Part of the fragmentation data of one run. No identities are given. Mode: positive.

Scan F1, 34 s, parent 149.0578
dominant (> 50 %): 149.0586 | minor (4–15 %): 105.0331 | trace (≤ 4 %): 141.0498 / 140.9478 / 138.0395 / 135.1052 / 134.0422 / 133.1019 / 131.9958 / 131.0703 / 131.0485 / 130.0070 / 126.0361 / 110.0328 / 107.0526 / 91.0246 / 87.0051

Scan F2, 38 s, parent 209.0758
dominant (> 50 %): 162.0548 | major (15–50 %): 190.0491 / 163.0562 | minor (4–15 %): 196.0439 / 195.1230 / 191.0558 / 191.0331 / 187.0543 / 173.0640 / 167.0671 / 161.9586 / 161.0922 / 160.0293 / 153.0953 / 149.0609 / 148.0459 / 145.0458 / 144.0474 / 133.0334 / 116.0502 / 109.0983 / 105.0331

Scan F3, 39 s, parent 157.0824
dominant (> 50 %): 157.0835 | major (15–50 %): 97.0642 | minor (4–15 %): 147.0460 / 145.0652 / 139.0678 / 132.0532 / 125.0039 / 124.0382 / 119.0522 / 114.9700 / 110.1053 / 98.0247

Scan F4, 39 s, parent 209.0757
dominant (> 50 %): 162.0537 | major (15–50 %): 209.0770 / 144.0408 | minor (4–15 %): 199.0251 / 191.0478 / 190.0520 / 187.0313 / 184.9462 / 177.0715 / 171.1159 / 165.0684 / 165.0516 / 163.0588 / 153.1069 / 149.0597 / 143.9997 / 137.0328 / 135.0620 / 133.1598 / 133.0674 / 105.0291

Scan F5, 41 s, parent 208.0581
dominant (> 50 %): 162.0542 | major (15–50 %): 208.0571 / 190.0504 | minor (4–15 %): 204.9837 / 197.0066 / 196.9697 / 192.9995 / 191.1042 / 186.0416 / 184.0129 / 182.9932 / 178.9976 / 165.0475 / 163.0602 / 161.0589 / 156.9739 / 149.0598 / 144.0459 / 139.0331 / 116.0475 / 111.1157 / 103.0387

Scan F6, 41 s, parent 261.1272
dominant (> 50 %): 261.1299 | minor (4–15 %): 243.1313 / 234.0632 / 225.0788 / 223.0366 / 219.0505 / 218.0445 / 216.1277 / 214.1407 / 205.0388 / 197.1311 / 195.0962 / 168.0528 / 128.0404 / 121.0655 / 120.9980 / 116.0105 / 113.0586 / 102.0566 / 86.0957 / 84.9580 / 81.0612

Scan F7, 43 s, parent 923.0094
dominant (> 50 %): 923.0121 / 789.9869 | major (15–50 %): 677.9684 / 321.9301 / 247.9304 | minor (4–15 %): 790.9981 / 790.0495 / 678.9812 / 566.9704 / 565.9625 / 563.9691 / 453.9492 / 433.9414 / 342.9210 / 339.9348 / 319.9347 / 299.9225 / 259.9310 / 250.9101 / 245.9396 / 229.9195 / 175.9888

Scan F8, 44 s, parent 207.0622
dominant (> 50 %): 207.0620 / 162.0550 | major (15–50 %): 190.0495 | minor (4–15 %): 200.9844 / 198.0738 / 195.0653 / 191.0581 / 191.0234 / 171.1038 / 171.0533 / 164.1428 / 160.9461 / 153.0557 / 149.0929 / 148.0755 / 148.0425 / 144.0449 / 143.9887 / 143.0830 / 137.0563 / 105.0338 / 102.9621

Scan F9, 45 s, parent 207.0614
dominant (> 50 %): 207.0622 / 190.0514 / 162.0537 | major (15–50 %): 105.0340 | minor (4–15 %): 204.0571 / 194.9942 / 189.0804 / 177.0298 / 176.9854 / 176.9691 / 173.0424 / 171.0632 / 163.0559 / 158.0407 / 150.9831 / 149.0594 / 146.0585 / 144.0469 / 141.0944 / 135.0246 / 134.0596 / 129.1066

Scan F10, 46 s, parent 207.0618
dominant (> 50 %): 162.0542 | major (15–50 %): 207.0608 / 105.0361 | minor (4–15 %): 201.1193 / 191.0507 / 186.9650 / 184.9828 / 179.0121 / 171.0624 / 170.0628 / 163.0607 / 161.9987 / 161.0600 / 152.0270 / 149.0602 / 147.0290 / 144.0424 / 134.0601 / 121.0586 / 120.0435 / 118.9430 / 95.0880

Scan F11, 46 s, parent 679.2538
dominant (> 50 %): 365.1358 | major (15–50 %): 338.1050 / 337.1034 | minor (4–15 %): 657.2404 / 558.6141 / 552.5260 / 508.5636 / 500.6555 / 489.3498 / 464.0363 / 451.0031 / 388.9877 / 369.1153 / 366.1389 / 351.0450 / 226.9930 / 115.0212

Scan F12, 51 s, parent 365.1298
dominant (> 50 %): 183.0960 | major (15–50 %): 305.9514 / 299.0419 / 289.0386 / 286.1123 / 277.0603 / 275.0950 / 263.1211 / 242.9297 / 227.0572 / 207.0597 / 200.9881 / 199.0603 / 181.0781 / 181.0485 / 181.0293 / 177.0547 / 160.9648 / 150.9817 / 144.0844 / 98.0625 / 75.0641

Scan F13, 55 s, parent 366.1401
dominant (> 50 %): 366.1374 / 183.0994 | major (15–50 %): 105.0381 | minor (4–15 %): 351.1740 / 311.0514 / 310.1215 / 301.0221 / 287.0983 / 271.0800 / 261.1201 / 257.0045 / 243.1009 / 236.1352 / 224.0398 / 217.0658 / 204.9832 / 191.0228 / 184.1047 / 182.9089 / 179.0659 / 114.0900 / 108.0434

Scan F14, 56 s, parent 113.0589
dominant (> 50 %): 113.0584 / 90.9483 | major (15–50 %): 107.0078 / 98.0085 / 95.0493 / 79.0538

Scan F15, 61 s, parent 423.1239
dominant (> 50 %): 291.0845 | major (15–50 %): 165.0580 / 139.0378 | minor (4–15 %): 423.1255 / 398.1670 / 329.1469 / 292.0915 / 292.0271 / 261.0165 / 251.0772 / 247.0050 / 224.9893 / 207.0671 / 198.9572 / 189.0520 / 169.1010 / 163.0410 / 161.0610 / 148.0495 / 144.1113 / 130.0897 / 123.0460

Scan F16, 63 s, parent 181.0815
dominant (> 50 %): 181.0820 | minor (4–15 %): 172.0875 / 171.0891 / 165.0864 / 163.0234 / 159.9703 / 157.9714 / 154.1227 / 152.9572 / 143.1063 / 131.9745 / 91.0583 | trace (≤ 4 %): 170.0528 / 147.0313 / 141.9568 / 121.0625 / 115.9805 / 113.9648 / 107.0858 / 97.9655 / 97.0641 / 95.9735

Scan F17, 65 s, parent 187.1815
dominant (> 50 %): 187.1819 | major (15–50 %): 170.1531 / 86.0975 | minor (4–15 %): 181.9762 / 179.0574 / 169.0860 / 169.0150 / 163.9378 / 163.0024 / 156.0592 / 152.0663 / 151.0719 / 145.9536 / 145.9310 / 142.9906 / 118.9531 / 114.9692 / 106.0272 / 103.1187 / 85.0602 / 81.0305

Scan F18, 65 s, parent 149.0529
dominant (> 50 %): 105.0334 | major (15–50 %): 126.0461 | minor (4–15 %): 139.0556 / 138.0641 / 135.1028 / 134.0403 / 131.9888 / 131.0918 / 129.0490 / 123.0783 / 123.0419 / 120.0224 / 106.0371

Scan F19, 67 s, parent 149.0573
dominant (> 50 %): 149.0591 | major (15–50 %): 105.0332 | minor (4–15 %): 147.0614 / 132.0069 / 126.0427 / 84.9577 | trace (≤ 4 %): 139.9806 / 135.0502 / 131.0403 / 120.0438

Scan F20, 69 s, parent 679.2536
dominant (> 50 %): 365.1346 | major (15–50 %): 366.1404 / 337.1023 | minor (4–15 %): 606.0089 / 577.5396 / 493.1195 / 481.0555 / 471.4134 / 456.5336 / 446.9050 / 427.9838 / 388.9485 / 385.0537 / 383.2661 / 372.9167 / 365.0616 / 338.1078 / 323.3112 / 183.0898 / 163.0758 / 87.0946

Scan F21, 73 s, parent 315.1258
dominant (> 50 %): 149.0589 | minor (4–15 %): 150.0622 / 105.0340

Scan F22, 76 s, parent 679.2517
dominant (> 50 %): 365.1354 | major (15–50 %): 366.1392 / 337.1032 | minor (4–15 %): 401.0088 / 338.0974 / 198.0382

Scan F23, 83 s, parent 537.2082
dominant (> 50 %): 337.1024 | major (15–50 %): 338.1076 | minor (4–15 %): 532.8766 / 494.0926 / 488.0992 / 485.2787 / 409.4339 / 404.9368 / 399.1393 / 398.8642 / 389.8255 / 381.0407 / 370.9854 / 351.0474 / 324.0682 / 301.0302 / 300.9229 / 272.1117 / 225.1095 / 223.1424 / 181.0881 / 142.9795

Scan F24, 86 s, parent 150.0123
dominant (> 50 %): 105.0304 | major (15–50 %): 150.0127 | minor (4–15 %): 148.0564 / 139.0480 / 136.0656 / 135.9191 / 135.1008 / 116.9814 / 98.9563

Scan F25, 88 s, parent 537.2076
dominant (> 50 %): 337.1030 | major (15–50 %): 338.1070 | minor (4–15 %): 479.0330 / 419.0304 / 409.0549 / 365.1386 / 350.7418 / 339.1219 / 339.0629 / 281.9965 / 267.0554 / 258.0881 / 235.0360 / 225.1077 / 224.1148 / 223.0963 / 121.8612

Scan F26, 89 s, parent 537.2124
dominant (> 50 %): 337.1050 | major (15–50 %): 338.1061 | minor (4–15 %): 535.1804 / 365.1434 / 339.1116 / 337.0515 / 239.0663 / 225.1120 / 223.0910 / 205.9197

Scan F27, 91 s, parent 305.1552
dominant (> 50 %): 305.1582 | minor (4–15 %): 283.0319 / 282.0379 / 261.1769 / 260.0064 / 257.0741 / 239.0862 / 235.0783 / 215.0243 / 201.1099 / 191.0603 / 183.0981 / 179.1011 / 167.0904 / 160.0764 / 137.0851 / 137.0634 / 134.9870 / 132.9709 / 129.0518 / 114.9818 / 113.0596

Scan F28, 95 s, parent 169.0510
dominant (> 50 %): 169.0483 | minor (4–15 %): 166.0628 / 166.0009 / 157.0448 / 151.0674 / 150.0975 / 145.9824 / 141.0513 / 137.0382 / 131.9069 / 127.9752 / 125.0373 / 111.0153 / 109.0254 / 102.9732 / 86.9571

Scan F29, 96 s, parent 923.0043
dominant (> 50 %): 923.0114 / 789.9886 | major (15–50 %): 677.9719 / 565.9648 / 247.9322 | minor (4–15 %): 807.9976 / 790.9805 / 675.9825 / 607.9609 / 545.9562 / 454.9373 / 453.9433 / 342.9177 / 339.9482 / 321.9282 / 321.9016 / 299.9256 / 250.9120 / 249.9302 / 245.9348 / 235.9780 / 229.9235

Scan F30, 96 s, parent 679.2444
dominant (> 50 %): 365.1385 / 337.1035 | major (15–50 %): 366.1357 | minor (4–15 %): 641.1187 / 624.1097 / 504.3941 / 429.0231 / 416.0483 / 406.9862 / 371.0243 / 365.0835 / 364.9488 / 339.1228 / 338.1063 / 336.8008 / 305.0512 / 283.0793 / 283.0453 / 259.0556 / 246.8868 / 195.0429 / 166.0625

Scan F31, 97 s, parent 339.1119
dominant (> 50 %): 337.1041 | minor (4–15 %): 339.1109

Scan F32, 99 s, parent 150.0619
dominant (> 50 %): 150.0645 / 105.0324 | major (15–50 %): 135.1039 / 132.0063 / 122.0239 / 105.0499 / 78.9980 | minor (4–15 %): 106.0373 / 105.9629 / 96.1029 / 88.0154

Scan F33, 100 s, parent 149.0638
dominant (> 50 %): 105.0337 | major (15–50 %): 135.1055 | minor (4–15 %): 121.9661 / 115.9999 / 106.0366 / 102.9697 / 95.0461

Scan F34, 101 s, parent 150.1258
dominant (> 50 %): 150.1281 | major (15–50 %): 105.0317 | minor (4–15 %): 135.1026 / 133.0431 / 132.0047 / 126.0531 / 99.0014

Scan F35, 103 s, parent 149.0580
dominant (> 50 %): 149.0583 | major (15–50 %): 105.0347 | minor (4–15 %): 106.0377 | trace (≤ 4 %): 136.1072 / 128.0464 / 87.0436

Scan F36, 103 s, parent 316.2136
dominant (> 50 %): 149.0597 | minor (4–15 %): 316.2129 / 150.0650 / 105.0340 / 102.0920

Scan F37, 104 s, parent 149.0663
dominant (> 50 %): 105.0340 | minor (4–15 %): 139.0232 / 135.1084 / 132.0057 / 127.0335 / 115.0149 / 107.9534 / 106.0411 / 104.0114 / 95.0467 / 88.0168 / 87.0425

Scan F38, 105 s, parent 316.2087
dominant (> 50 %): 149.0590 | minor (4–15 %): 316.2120 / 150.0631 / 105.0340

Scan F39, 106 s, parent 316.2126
dominant (> 50 %): 149.0590 | minor (4–15 %): 316.2089 / 150.0626 / 123.1180 / 105.0337

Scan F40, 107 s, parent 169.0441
dominant (> 50 %): 169.0479 | major (15–50 %): 141.0532 | minor (4–15 %): 160.0552 / 151.0775 / 151.0429 / 140.0410 / 139.1099 / 126.9724 / 126.0628 / 126.0299 / 125.0614 / 123.0812 / 111.0441 / 109.0480 / 109.0242 / 93.0311 / 81.0683

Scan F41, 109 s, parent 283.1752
dominant (> 50 %): 133.0853 / 89.0602 | major (15–50 %): 177.1104 | minor (4–15 %): 268.0672 / 261.0228 / 259.0049 / 255.1156 / 240.0182 / 239.1473 / 239.0091 / 207.0620 / 206.9965 / 195.1239 / 193.1666 / 178.1112 / 173.0358 / 171.0304 / 169.1236 / 162.0384 / 158.9957 / 134.0880 / 107.0715

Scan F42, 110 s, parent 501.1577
dominant (> 50 %): 501.1584 | major (15–50 %): 291.1121 | minor (4–15 %): 498.1437 / 421.0603 / 404.0647 / 395.1185 / 375.0506 / 337.1010 / 311.0462 / 307.0399 / 294.9828 / 282.0792 / 244.1060 / 229.0643 / 219.9318 / 209.0797 / 185.0762 / 179.0508 / 169.0362 / 166.0213 / 160.9865 / 117.0218

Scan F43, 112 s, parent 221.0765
dominant (> 50 %): 221.0767 | minor (4–15 %): 219.0337 / 217.0587 / 211.0472 / 204.0654 / 198.0219 / 192.9577 / 181.0889 / 180.0450 / 162.0374 / 159.0301 / 149.0020 / 145.0272 / 133.0317 / 131.0657 / 123.0774 / 113.0613 / 110.0662 / 105.0325 / 102.0925 / 102.0810 / 86.0971

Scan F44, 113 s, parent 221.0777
dominant (> 50 %): 221.0752 | minor (4–15 %): 203.0642 / 197.0811 / 190.1063 / 185.1560 / 185.1232 / 177.9924 / 176.9845 / 176.0562 / 167.0534 / 158.9971 / 158.0148 / 137.0335 / 128.9869 / 128.1100 / 121.0288 / 116.9735 / 113.9845 / 107.9661 / 100.0362 / 86.0970 / 81.0690

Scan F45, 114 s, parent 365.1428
dominant (> 50 %): 363.1588 / 347.1727 / 185.0787 / 167.0680 | major (15–50 %): 363.0392 / 361.1532 / 346.1276 / 345.1335 / 320.1014 / 305.0670 / 289.0591 / 288.0303 / 287.1266 / 259.0084 / 254.1070 / 221.0825 / 195.1035 / 186.0811 / 166.0659 / 147.1092 / 145.9837 / 116.0668

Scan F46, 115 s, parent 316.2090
dominant (> 50 %): 149.0595 | major (15–50 %): 316.2119 | minor (4–15 %): 150.0616 / 123.1160 / 105.0310 / 102.0904

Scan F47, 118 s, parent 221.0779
dominant (> 50 %): 221.0800 | minor (4–15 %): 212.0628 / 210.0871 / 199.0839 / 198.9889 / 187.0872 / 179.1071 / 178.0566 / 168.0796 / 152.0445 / 136.1070 / 135.0781 / 111.0550 / 95.0477 / 93.9373 / 90.9781

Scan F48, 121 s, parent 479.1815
dominant (> 50 %): 209.0799 / 185.0808 | major (15–50 %): 430.1240 / 317.1277 / 311.1114 / 299.1133 / 281.1002 / 233.0280 / 227.0951 / 197.0801 / 194.0558 | minor (4–15 %): 337.1023 / 281.1368 / 280.9186 / 267.1240 / 235.0938 / 223.0964 / 221.7898 / 220.0777 / 178.0594 / 167.0686 / 133.0497

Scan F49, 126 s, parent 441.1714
dominant (> 50 %): 441.1740 | minor (4–15 %): 427.8434 / 417.0871 / 382.1137 / 356.0781 / 315.1295 / 312.0537 / 269.1282 / 267.1175 / 254.1176 / 251.1242 / 241.1345 / 229.1588 / 226.0362 / 219.0979 / 203.0501 / 199.1161 / 197.0943 / 149.0663 / 137.0413 / 125.0586 / 103.0376

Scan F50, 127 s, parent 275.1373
dominant (> 50 %): 275.1367 | minor (4–15 %): 273.1844 / 258.1250 / 258.0422 / 249.0949 / 247.0899 / 240.0270 / 237.0731 / 234.9567 / 233.0277 / 212.9639 / 177.0473 / 176.1165 / 169.1206 / 167.1057 / 166.0476 / 157.0870 / 157.0646 / 153.9812 / 139.0602 / 132.0743 / 105.0706

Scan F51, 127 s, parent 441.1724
dominant (> 50 %): 441.1708 | minor (4–15 %): 398.1548 / 368.1934 / 364.0174 / 356.1417 / 355.1717 / 339.1309 / 338.1017 / 334.1230 / 327.1177 / 314.9805 / 310.1074 / 269.0771 / 265.1524 / 252.0994 / 239.0713 / 215.0266 / 197.0686 / 188.1364 / 182.0471 / 164.0394 / 143.0773

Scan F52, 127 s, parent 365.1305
dominant (> 50 %): 365.1352 / 363.1645 | minor (4–15 %): 347.1630 / 335.0827 / 277.1074 / 263.0726 / 212.0607 / 202.0797 | trace (≤ 4 %): 363.0966 / 328.1471 / 327.0028 / 305.2168 / 303.1350 / 270.0866 / 259.0771 / 243.0756 / 230.0540 / 216.1251 / 193.0824 / 181.0681 / 166.0906 / 130.0908

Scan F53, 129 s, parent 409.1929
dominant (> 50 %): 391.1947 | major (15–50 %): 407.1905 / 392.1991 / 267.1327 / 163.0623 | minor (4–15 %): 407.1310 / 386.1986 / 368.0564 / 365.0835 / 359.2006 / 355.1503 / 348.1887 / 323.0804 / 306.1265 / 295.1526 / 283.1162 / 239.0608 / 209.0489 / 178.0808 / 163.0257 / 144.9809 / 144.0378

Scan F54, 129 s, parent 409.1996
dominant (> 50 %): 409.2050 | major (15–50 %): 391.1971 | minor (4–15 %): 407.1906 / 392.2007 / 181.0929 | trace (≤ 4 %): 374.0970 / 365.1494 / 364.0666 / 353.1386 / 347.0554 / 341.1916 / 340.0930 / 327.0717 / 276.1636 / 256.0775 / 210.0832 / 208.9896 / 198.1148 / 188.0752 / 183.0651 / 178.9995 / 177.0103

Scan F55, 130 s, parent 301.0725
dominant (> 50 %): 301.0705 | minor (4–15 %): 292.1148 / 276.0319 / 274.0727 / 269.1351 / 263.1368 / 261.1367 / 252.0717 / 230.0437 / 226.0314 / 215.0853 / 211.0747 / 185.1273 / 174.0648 / 162.1332 / 143.1273 / 133.0610 / 127.0346 / 125.0556 / 121.0646 / 110.0608 / 93.0705

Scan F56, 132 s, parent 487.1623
dominant (> 50 %): 301.0724 | major (15–50 %): 302.0729 / 209.0789 | minor (4–15 %): 210.0859

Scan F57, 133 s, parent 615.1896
dominant (> 50 %): 337.1040 | minor (4–15 %): 338.1061 / 337.0313 / 301.0714

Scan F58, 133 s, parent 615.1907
dominant (> 50 %): 337.1051 | minor (4–15 %): 338.1118 / 301.0720

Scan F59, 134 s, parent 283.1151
dominant (> 50 %): 283.1154 | minor (4–15 %): 281.1304 / 281.0883 / 265.1416 | trace (≤ 4 %): 275.1119 / 267.1708 / 266.1452 / 266.0642 / 263.0851 / 263.0653 / 261.0980 / 242.0931 / 237.2689 / 187.0637 / 185.1479 / 168.0696 / 161.0977 / 159.9907 / 157.0473 / 132.0599 / 123.0412 / 109.0460

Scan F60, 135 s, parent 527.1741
dominant (> 50 %): 527.1719 | major (15–50 %): 467.1744 / 337.1036 / 283.1634 | minor (4–15 %): 525.1909 / 524.2713 / 522.1929 / 489.4937 / 432.1874 / 410.1101 / 409.1472 / 405.0541 / 367.6502 / 355.0595 / 339.1427 / 337.0709 / 294.0687 / 283.1192 / 226.9842 / 224.0827 / 122.0220 / 109.0266

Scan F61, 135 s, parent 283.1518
dominant (> 50 %): 283.1508 | minor (4–15 %): 281.1366 / 265.1433 / 143.0952 | trace (≤ 4 %): 269.1191 / 269.1020 / 263.1384 / 256.1112 / 223.0879 / 205.0896 / 198.1153 / 198.0454 / 182.1036 / 177.0974 / 177.0044 / 169.0813 / 158.0045 / 151.0760 / 147.1151 / 127.0769 / 126.0600 / 123.1129

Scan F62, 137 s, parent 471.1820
dominant (> 50 %): 471.1774 | major (15–50 %): 283.1505 / 243.0897 / 185.0412 | minor (4–15 %): 469.1638 / 468.2428 / 463.1624 / 441.1748 / 400.1072 / 381.0874 / 345.1189 / 315.0745 / 303.1528 / 301.1225 / 251.0779 / 208.0939 / 207.0290 / 205.0943 / 182.0504 / 166.0186 / 165.0577 / 129.1018

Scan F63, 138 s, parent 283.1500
dominant (> 50 %): 283.1508 | major (15–50 %): 265.1375 | minor (4–15 %): 281.1352 | trace (≤ 4 %): 266.1682 / 243.1456 / 234.0680 / 231.0856 / 215.0579 / 209.0317 / 202.1022 / 197.9986 / 197.0035 / 159.0350 / 150.0953 / 150.0628 / 147.0793 / 142.0462 / 141.9922 / 139.0737 / 125.0697 / 120.9844 / 91.8937

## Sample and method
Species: Homo sapiens
Acquired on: maXis
Sample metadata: material: feces
Data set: Danone fermentation study
